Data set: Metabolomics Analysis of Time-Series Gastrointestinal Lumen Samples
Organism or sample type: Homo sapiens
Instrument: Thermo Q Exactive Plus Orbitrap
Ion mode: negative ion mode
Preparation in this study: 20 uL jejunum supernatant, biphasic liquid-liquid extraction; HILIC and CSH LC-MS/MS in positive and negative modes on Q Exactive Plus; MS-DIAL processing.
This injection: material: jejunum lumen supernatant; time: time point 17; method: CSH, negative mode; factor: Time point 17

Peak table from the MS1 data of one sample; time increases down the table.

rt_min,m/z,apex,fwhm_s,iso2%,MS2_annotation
2.95,403.3049,5.7e6,3,3,
2.95,379.2606,1.9e6,3,33,
2.99,232.9234,1.4e6,19,-,
3.00,154.9457,2.1e6,2,-,
3.02,295.2630,4.2e6,4,3,
3.03,212.0828,2.1e6,7,-,
3.03,212.0196,1.2e6,4,-,
3.05,403.3046,3.6e8,2,4,
3.05,389.2893,3.6e7,2,36,
3.05,379.2604,3.0e7,3,33,
3.05,269.2475,6.2e6,2,-,
3.05,463.3263,1.9e6,3,-,
3.05,505.3730,1.8e6,3,-,
3.05,695.5622,1.1e6,2,-,
3.06,141.0153,6.8e6,19,-,
3.06,386.2895,1.3e6,2,-,
3.06,377.2714,2.2e6,3,-,
3.06,212.1324,1.3e6,2,-,
3.09,212.0645,2.6e6,5,-,
3.10,212.0156,1.3e6,5,-,
3.11,212.1334,9.4e5,4,-,
3.12,154.9457,2.1e6,2,-,
3.12,232.9234,1.3e6,6,-,
3.12,208.9334,1.1e6,6,-,
3.17,141.0153,6.2e6,13,-,
3.18,212.0175,1.4e6,19,-,
3.18,501.3224,1.4e6,4,-,
3.19,457.3153,3.2e7,3,-,
3.19,392.2902,3.2e6,25,-,
3.19,447.2685,1.9e6,4,-,
3.19,368.2456,1.6e6,4,-,
3.19,421.2975,1.0e6,4,-,
3.19,681.5651,4.2e6,3,-,
3.20,433.2706,1.3e7,3,35,
3.20,615.5367,1.0e7,3,-,
3.20,468.3130,3.1e6,3,-,
3.20,329.2687,2.7e6,3,-,
3.20,284.3554,2.1e6,4,-,
3.20,139.0054,1.1e6,3,-,
3.21,283.2629,1.9e9,3,2,
3.21,567.5337,4.3e7,3,9,C36H71O4-
3.21,365.2657,3.0e7,4,-,
3.21,379.2505,2.3e7,4,25,
3.21,589.5155,1.2e7,3,8,C36H70NaO4-
3.21,367.2425,7.0e6,5,-,
3.21,351.2502,3.2e6,4,-,
3.21,369.2393,2.8e6,4,-,
3.21,281.9549,2.0e6,3,-,
3.21,284.5800,1.8e6,3,-,
3.21,671.5188,1.6e6,3,-,
3.21,319.2395,1.5e6,3,-,
3.21,383.2419,1.2e6,4,-,
3.21,729.6232,9.5e5,3,-,
3.23,641.5704,5.0e6,2,9,
3.23,431.3359,2.2e6,2,28,
3.24,417.3205,3.9e7,3,4,
3.24,393.2760,1.1e7,3,32,
3.24,403.3048,6.3e6,3,-,
3.24,377.2715,1.4e6,22,-,
3.27,154.9457,1.9e6,10,-,
3.27,295.2630,1.8e6,3,-,
3.29,212.1321,1.3e6,11,-,
3.30,309.2787,1.7e7,4,2,
3.30,297.2787,1.1e6,2,-,
3.31,417.3207,6.6e6,3,-,
3.31,393.2756,1.4e6,3,42,
3.32,212.0141,1.1e6,2,-,
3.33,208.9335,9.8e5,65,-,
3.38,232.9234,1.3e6,106,-,
3.38,710.5347,1.1e6,2,10,
3.40,297.2787,1.9e6,3,-,
3.40,212.0642,1.9e6,10,-,
3.42,154.9457,1.9e6,7,-,
3.44,212.1281,1.3e6,4,-,
3.46,421.3075,3.7e6,2,32,
3.46,212.0828,1.9e6,6,-,
3.46,445.3518,1.2e7,2,6,
3.46,311.2944,5.1e6,3,3,
3.46,431.3360,1.6e6,3,-,
3.47,212.1327,1.0e6,3,-,
3.48,212.1296,1.4e6,11,-,
3.48,297.2787,1.3e7,3,2,
3.48,141.0153,6.1e6,4,-,
3.50,762.5328,1.4e6,3,14,
3.54,212.0190,1.3e6,4,-,
3.55,154.9458,1.9e6,11,-,
3.57,712.5503,9.6e5,3,-,
3.58,762.5329,2.0e6,2,13,
3.59,323.2942,1.1e6,3,-,
3.66,712.5503,1.9e6,3,14,
3.66,212.1331,1.1e6,3,-,
3.68,141.0153,6.3e6,3,-,
3.68,158.9739,1.2e6,32,-,
3.71,744.5225,9.6e5,3,14,
3.73,141.0153,6.1e6,2,-,
3.76,141.0153,6.2e6,3,-,
3.76,212.1335,1.0e6,3,-,
3.77,311.2944,4.6e7,3,2,
3.77,407.2820,1.7e6,3,78,
3.78,393.2973,1.8e6,3,-,
3.79,212.0163,1.4e6,19,-,
3.83,337.3100,7.8e6,3,3,
3.83,212.1287,1.4e6,9,-,
3.84,154.9458,1.8e6,16,-,
3.84,212.0192,1.2e6,2,-,
3.86,141.0153,6.2e6,5,-,
3.91,212.0162,1.3e6,5,-,
3.92,212.1279,1.3e6,4,-,
3.93,337.3101,4.2e6,3,3,
3.95,141.0153,6.2e6,6,-,
3.96,212.0192,1.3e6,4,-,
3.99,915.5964,9.5e5,3,21,
4.03,746.5383,2.9e6,3,12,
4.06,212.0176,1.3e6,6,-,
4.06,212.1270,9.5e5,7,-,
4.09,325.3100,4.5e6,3,3,
4.11,141.0153,6.3e6,4,-,
4.12,212.0148,1.3e6,5,-,
4.13,351.3256,2.2e6,3,2,
4.13,154.9458,1.8e6,2,-,
4.14,212.1310,1.3e6,7,-,
4.17,141.0153,6.5e6,5,-,
4.21,154.9458,1.7e6,9,-,
4.23,141.0153,6.4e6,4,-,
4.28,212.1320,1.4e6,10,3,
4.31,141.0153,7.2e6,8,-,
4.31,154.9458,1.6e6,4,-,
4.31,212.0166,1.4e6,16,-,
4.32,515.3935,3.7e6,3,6,
4.32,463.3266,2.2e6,4,8,
4.33,491.3523,1.2e6,3,43,
4.33,481.3289,9.6e5,6,-,
4.40,141.0153,7.1e6,5,-,
4.40,158.9739,1.4e6,81,-,
4.43,339.3255,1.3e7,3,3,
4.43,417.3360,3.4e6,3,5,C27H45O3-
4.44,365.3410,2.5e6,4,3,
4.47,212.1304,1.4e6,14,-,
4.49,212.0199,1.2e6,3,-,
4.50,154.9458,1.7e6,5,-,
4.51,141.0153,6.7e6,5,-,
4.52,154.9458,1.7e6,2,-,
4.56,365.3410,1.1e6,3,-,
4.60,814.5584,1.4e6,4,13,PC 34:3; C42H78NO8P [M+CH3COO]-
4.61,154.9458,2.0e6,5,-,
4.61,838.5581,1.8e6,3,19,PC 36:5; C44H78NO8P [M+CH3COO]-
4.61,212.1275,1.3e6,2,-,
4.63,212.0176,1.4e6,7,-,
4.65,154.9458,1.8e6,3,-,
4.70,212.0201,1.4e6,9,-,
4.71,141.0153,7.4e6,5,-,
4.71,840.5738,1.6e6,3,-,
4.78,353.3412,5.7e6,3,4,
4.78,814.5585,1.4e6,4,13,PC 34:3; C42H78NO8P [M+CH3COO]-
4.80,212.1324,1.5e6,7,-,
4.80,212.1301,1.5e6,9,-,
4.84,172.9564,2.9e6,111,-,
4.84,154.9458,2.0e6,11,-,
4.85,864.5737,1.8e6,4,16,PC 38:6; C46H80NO8P [M+CH3COO]-
4.88,141.0153,8.9e6,8,-,
4.89,212.1292,1.5e6,4,-,
4.89,331.2660,9.8e5,5,-,
4.90,367.2426,4.0e6,3,42,
4.91,505.3734,1.1e7,6,8,
4.91,463.3265,3.0e6,6,8,
4.91,377.2714,2.4e6,8,8,
4.91,358.1499,1.1e6,6,6,
4.92,491.3577,2.7e6,7,8,
4.92,293.1747,1.2e6,6,-,
4.98,790.5585,2.5e6,4,11,
4.99,141.0153,7.6e6,3,-,
5.00,212.1318,1.5e6,6,-,
5.01,840.5739,1.1e7,3,16,
5.01,826.5585,1.0e6,3,17,
5.01,212.0140,9.8e5,3,-,
5.01,212.0169,1.6e6,7,-,
5.04,154.9458,2.0e6,12,-,
5.04,212.0201,1.3e6,10,-,
5.08,212.1298,1.6e6,4,-,
5.10,749.5317,5.7e7,4,11,
5.10,816.5741,1.7e7,4,14,PC 34:2; C42H80NO8P [M+CH3COO]-
5.10,802.5584,1.5e6,4,11,
5.13,358.1499,9.5e5,12,-,
5.13,367.3566,1.3e7,4,3,
5.13,775.5952,6.7e6,4,12,C40H81N2O6P [M+CH3COO]-
5.15,212.1328,1.4e6,5,-,
5.16,141.0153,7.6e6,8,-,
5.16,293.1748,1.1e6,13,-,
5.18,172.9564,2.8e6,26,-,
5.18,154.9458,2.1e6,5,-,
5.19,141.0153,7.4e6,2,-,
5.20,158.9739,1.2e6,7,-,
5.23,141.0153,7.4e6,2,-,
5.25,141.0153,7.7e6,7,-,
5.25,212.0141,9.7e5,3,-,
5.26,154.9458,2.0e6,21,-,
5.26,212.1294,1.5e6,4,-,
5.27,212.0202,1.1e6,3,-,
5.28,842.5895,4.4e6,3,15,
5.28,367.2426,2.5e6,24,-,
